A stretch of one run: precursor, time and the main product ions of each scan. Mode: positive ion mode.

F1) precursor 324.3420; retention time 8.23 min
324.3773:9
324.3262:1000

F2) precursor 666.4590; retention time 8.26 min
185.0771:65
184.0736:1000

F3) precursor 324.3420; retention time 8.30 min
285.2960:244
285.1028:974
284.2938:1000
240.1903:230
202.8491:221
198.1305:221
109.1030:491
107.0829:200
81.0713:507

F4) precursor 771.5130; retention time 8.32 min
611.4631:295
593.4500:337
184.0748:1000

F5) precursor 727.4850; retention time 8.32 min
184.0739:1000

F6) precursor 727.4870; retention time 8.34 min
184.0716:1000

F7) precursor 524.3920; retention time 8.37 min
507.3614:81
506.3588:307
341.3033:31
258.1107:47
185.0755:62
184.0740:1000
105.1105:32
104.1078:611

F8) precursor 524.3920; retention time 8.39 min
507.3605:117
506.3566:383
447.2902:30
341.3073:25
206.7720:20
185.0773:75
184.0736:1000
105.1037:21
104.1072:652

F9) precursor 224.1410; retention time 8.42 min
166.0605:133
165.0783:22
165.0550:1000
141.9355:30
121.0650:307
119.0485:80
101.9493:137
100.1162:25
94.0777:31
93.0702:349
91.0544:63
79.0548:63
60.0801:46

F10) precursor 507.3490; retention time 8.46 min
491.4282:163
490.2620:107
489.3665:179
489.2498:177
469.3319:78
445.1560:144
444.1496:179
442.1550:134
433.2361:102
428.1390:128
427.1433:356
426.1390:1000
425.1464:901
424.1417:724
415.2244:316
385.1147:296
383.1235:163
371.1623:271
367.3191:320
313.2721:425
195.0019:789
176.9925:278

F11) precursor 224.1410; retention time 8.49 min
166.0591:121
165.0555:1000
142.9804:21
121.0651:329
119.0505:53
103.0533:21
101.9509:31
100.1163:28
100.1074:24
99.9692:45
95.0884:27
94.0753:40
93.0702:341
79.0565:50
60.0815:32
58.0635:26

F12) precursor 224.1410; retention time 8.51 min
208.0306:20
182.9613:55
167.0581:30
166.0590:99
165.0553:1000
142.9340:20
141.9339:25
137.9651:26
122.0674:32
121.0643:315
119.0508:65
103.0544:21
101.9518:51
100.1147:49
99.9706:62
94.0733:57
93.0708:399
91.0526:25
79.0538:64
60.0809:22
58.0653:37

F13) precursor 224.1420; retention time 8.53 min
166.0581:103
165.0558:1000
121.0653:259
120.0519:25
119.0519:37
101.9534:35
100.1126:51
99.9693:23
93.0705:417
91.0552:29
79.0535:87
60.0822:23
58.0653:57

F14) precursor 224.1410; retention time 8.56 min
178.1297:26
166.0584:94
165.0554:1000
142.9758:20
141.9381:29
138.9759:28
122.0682:36
121.0649:291
119.0485:53
101.9503:112
100.1136:56
100.0756:22
99.9697:31
93.0707:339
91.0563:39
79.0530:118
60.0806:40
58.0651:42

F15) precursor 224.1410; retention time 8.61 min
166.0599:132
165.0564:1000
122.0709:40
121.0655:320
119.0500:35
101.9537:69
100.1117:54
99.9706:23
94.0738:24
93.0697:327
91.0562:29
79.0535:50
60.0805:21

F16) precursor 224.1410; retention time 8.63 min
166.0600:110
165.0560:1000
137.9661:45
122.0659:31
121.0655:379
119.0499:32
101.9521:29
100.1125:65
99.9696:36
94.0759:20
93.0707:407
91.0536:25
79.0535:93
60.0823:51
58.0647:31

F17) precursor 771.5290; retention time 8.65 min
753.4958:45
611.4693:85
611.4431:47
610.4536:419
609.4497:1000
592.4442:41
591.4414:43
535.4062:24
517.4058:31
184.0723:50

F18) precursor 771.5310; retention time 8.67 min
753.4982:35
735.4835:31
611.4598:121
610.4546:473
609.4514:1000
607.4319:23
591.4408:73
535.4156:27
517.3994:21
184.0730:35

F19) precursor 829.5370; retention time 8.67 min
812.5341:135
535.2855:141
441.2956:127
371.1610:138
184.0747:1000

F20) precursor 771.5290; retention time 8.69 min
754.4899:23
736.4906:32
735.4797:21
611.4565:84
610.4539:417
609.4508:1000
607.4260:20
592.4403:26
591.4395:76
517.4027:29
184.0752:55

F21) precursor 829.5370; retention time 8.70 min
668.6146:136
427.2173:108
426.2144:485
425.2303:128
425.2116:307
184.0742:1000

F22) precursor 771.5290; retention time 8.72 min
753.4932:22
736.4938:20
735.4965:29
612.4611:24
611.4548:141
610.4531:389
609.4518:1000
595.4709:28
592.4368:24
591.4382:62
426.2169:24
425.2132:54
371.1635:54
184.0746:52

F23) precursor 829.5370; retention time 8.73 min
814.5477:21
812.5384:47
535.2808:25
428.2203:65
427.2212:255
426.2188:1000
425.2148:925
184.0721:209

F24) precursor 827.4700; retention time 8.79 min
827.4745:31
427.2210:40
426.2188:219
425.2146:1000
184.0737:27

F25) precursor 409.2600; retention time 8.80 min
372.1645:137
371.1626:1000
369.1715:172
367.2310:52
353.1826:29
350.2238:32
349.2191:84
311.1633:24
293.1536:24
265.1604:36
191.0890:33
142.9386:31

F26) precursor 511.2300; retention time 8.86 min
475.2811:78
371.1565:159
340.2920:285
339.2910:1000

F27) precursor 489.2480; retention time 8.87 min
489.2477:45
475.2854:42
410.1245:32
374.3027:25
371.1604:39
369.1706:55
366.1537:54
365.1503:82
365.1346:25
339.2905:131
265.2549:38
155.0091:34
129.0547:33
120.0530:34
119.0498:110
106.0721:63
105.0703:1000
81.0354:39

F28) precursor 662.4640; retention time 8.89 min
185.0754:49
184.0735:1000

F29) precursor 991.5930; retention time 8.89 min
991.6768:10
991.5581:1000
991.4491:8
991.4083:6

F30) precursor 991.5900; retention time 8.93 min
945.6016:1000
854.0046:858
696.9896:603
623.4289:603
184.0723:929

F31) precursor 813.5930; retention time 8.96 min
798.3898:61
796.5297:57
795.5412:176
794.5295:226
536.2806:233
536.2567:78
535.2681:697
534.2505:74
425.2155:141
185.0771:77
184.0745:1000

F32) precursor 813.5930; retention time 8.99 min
796.5297:142
795.5308:262
794.5348:230
794.4989:79
778.5362:78
536.2706:328
535.2676:1000
534.2645:138
425.2087:113
184.0735:547

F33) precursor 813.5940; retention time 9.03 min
796.5405:92
795.5360:232
794.5364:305
778.5374:111
536.2877:147
536.2605:110
535.2691:1000
534.2653:256
425.2178:211
185.0800:77
184.0727:566

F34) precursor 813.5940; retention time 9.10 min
796.5438:75
795.5337:208
794.5267:172
536.2791:453
535.2698:1000
534.2537:188
426.2194:94
425.2167:115
184.0745:543

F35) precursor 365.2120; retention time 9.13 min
350.3160:147
350.2442:218
330.3129:161
327.1509:148
327.0826:156
327.0620:161
326.3372:202
324.3257:1000
309.1260:170
304.2653:289
284.2897:414
274.2281:239
246.1868:296
181.0543:163
131.0830:179
109.0998:159
91.0564:189
57.0684:241

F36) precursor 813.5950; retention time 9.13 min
798.5779:79
796.5327:90
795.5311:62
794.5353:145
780.5585:69
537.2647:90
536.2706:448
535.2691:1000
534.2581:234
425.2140:114
184.0742:522

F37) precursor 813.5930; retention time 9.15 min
798.5643:70
795.5278:74
794.5191:97
537.2776:72
536.2742:403
535.2712:1000
534.2613:278
425.2072:109
184.0739:258

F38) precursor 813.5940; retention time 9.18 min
798.5588:71
794.5271:91
780.5527:83
536.2725:241
535.2697:1000
534.2610:219
425.2103:120
184.0725:471

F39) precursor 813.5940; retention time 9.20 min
780.5526:79
591.4926:84
536.2806:282
536.2596:134
535.2709:1000
534.2625:253
425.2144:104
355.0720:82
184.0745:583

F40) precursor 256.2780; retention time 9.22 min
242.0980:196
241.1031:281
240.2641:1000
175.0879:312
174.1305:207
159.1259:196
144.1397:207
116.1022:525
102.0902:417
95.0915:214
91.0534:372
88.0769:796
58.0656:203
57.0681:302

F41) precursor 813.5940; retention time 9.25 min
780.5490:83
536.2736:349
535.2720:1000
534.2629:127
425.2138:103
185.0772:94
184.0736:616

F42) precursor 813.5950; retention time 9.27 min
796.5361:99
795.5322:100
536.2735:337
535.2693:1000
534.2700:200
425.2116:158
185.0742:90
184.0746:671

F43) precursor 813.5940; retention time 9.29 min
795.5392:154
794.5275:72
537.2770:125
536.2773:340
535.2707:1000
534.2598:207
425.2136:88
184.0740:644

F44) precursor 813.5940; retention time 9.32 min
796.5396:160
794.5264:88
537.2810:80
536.2737:428
535.2700:1000
534.2643:213
184.0745:770

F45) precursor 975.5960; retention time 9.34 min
975.6701:12
975.5643:1000
974.5484:6

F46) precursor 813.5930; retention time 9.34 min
796.5699:86
796.5381:175
536.2726:351
535.2702:1000
534.2582:185
184.0745:796

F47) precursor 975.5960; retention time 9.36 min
975.6571:21
975.5647:1000
975.4700:10

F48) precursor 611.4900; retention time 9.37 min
594.4622:298
593.4579:654
537.4324:138
520.4234:78
519.4193:277
337.2712:174
336.2606:269
335.2579:1000
334.2442:142
333.2431:517
261.2227:163
260.2104:142
259.2056:693
257.1897:136
241.1931:257
175.1506:130
173.1326:115
161.1331:175
159.1185:102
147.1175:153
135.1196:157
133.1006:96

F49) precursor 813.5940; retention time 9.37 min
797.5538:110
796.5631:84
796.5289:95
537.2710:79
536.2750:352
535.2706:1000
534.2580:185
184.0728:550

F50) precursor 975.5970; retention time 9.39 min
975.6587:22
975.5653:1000
975.4720:9

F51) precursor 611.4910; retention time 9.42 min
595.4617:95
594.4587:317
593.4554:610
541.3925:114
537.4302:174
520.4214:95
519.4199:293
337.2715:131
336.2614:240
335.2584:1000
334.2474:152
333.2428:663
261.2202:183
260.2089:115
259.2059:632
257.1882:125
241.1949:242
173.1320:100
161.1337:164
159.1174:97
147.1185:140
135.1172:101

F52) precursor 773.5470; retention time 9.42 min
756.5110:50
755.5078:106
738.5014:44
737.4986:78
719.4888:53
701.4767:63
677.4753:32
613.4732:102
612.4709:449
611.4661:1000
594.4585:43
593.4541:106
519.4173:33
337.2691:38
336.2621:74
335.2581:298
334.2430:36
333.2437:147
261.2200:42
259.2055:197
241.1944:58
184.0741:35

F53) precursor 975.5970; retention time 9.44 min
975.6640:20
975.5642:1000
974.5506:15

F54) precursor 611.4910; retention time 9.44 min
594.4793:125
594.4539:299
593.4557:801
593.2682:179
592.2620:262
537.4385:143
520.4301:138
519.4182:389
337.2735:162
336.2604:254
335.2574:1000
334.2484:146
333.2419:552
261.2209:154
260.2083:183
259.2057:817
257.1900:137
241.1933:292
161.1323:280
147.1170:173
121.1006:130
109.1016:134

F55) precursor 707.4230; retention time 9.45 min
707.6255:5
707.5546:8
707.4889:54
707.3976:1000
706.5471:5
706.5118:17
706.4865:8

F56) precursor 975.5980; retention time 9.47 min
975.6536:18
975.5639:1000
974.5505:26

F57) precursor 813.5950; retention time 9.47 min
796.5471:116
536.2725:418
535.2708:1000
534.2595:243
184.0740:515

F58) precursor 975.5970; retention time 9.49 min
975.6944:9
975.5613:1000
975.4401:10
974.5526:144

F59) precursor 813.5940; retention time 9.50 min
796.5319:78
537.2728:75
536.2709:367
535.2695:1000
534.2621:196
184.0739:583

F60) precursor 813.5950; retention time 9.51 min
537.2749:82
536.2733:385
535.2702:1000
534.2639:209
184.0747:562

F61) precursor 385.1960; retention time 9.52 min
368.3405:223
367.3423:540
347.3109:214
346.1275:266
345.2375:437
343.1469:273
343.1221:692
324.3256:1000
283.2668:265
215.0966:191
213.1604:246
167.0870:208
149.0261:266
105.0708:303
103.0774:303
102.0537:890
95.0863:347

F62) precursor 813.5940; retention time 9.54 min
536.2741:347
535.2711:1000
534.2609:297
184.0737:679

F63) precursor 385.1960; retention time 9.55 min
367.3498:298
345.2386:305
343.1246:393
324.3261:953
297.2805:287
249.2450:331
247.2372:534
217.0364:375
184.0715:319
181.1243:318
149.0278:454
137.1333:298
121.1022:313
119.0888:324
105.0698:1000
103.0773:335
95.0917:312
95.0784:457

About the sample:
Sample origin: Camellia sinensis
Material: green tea
Data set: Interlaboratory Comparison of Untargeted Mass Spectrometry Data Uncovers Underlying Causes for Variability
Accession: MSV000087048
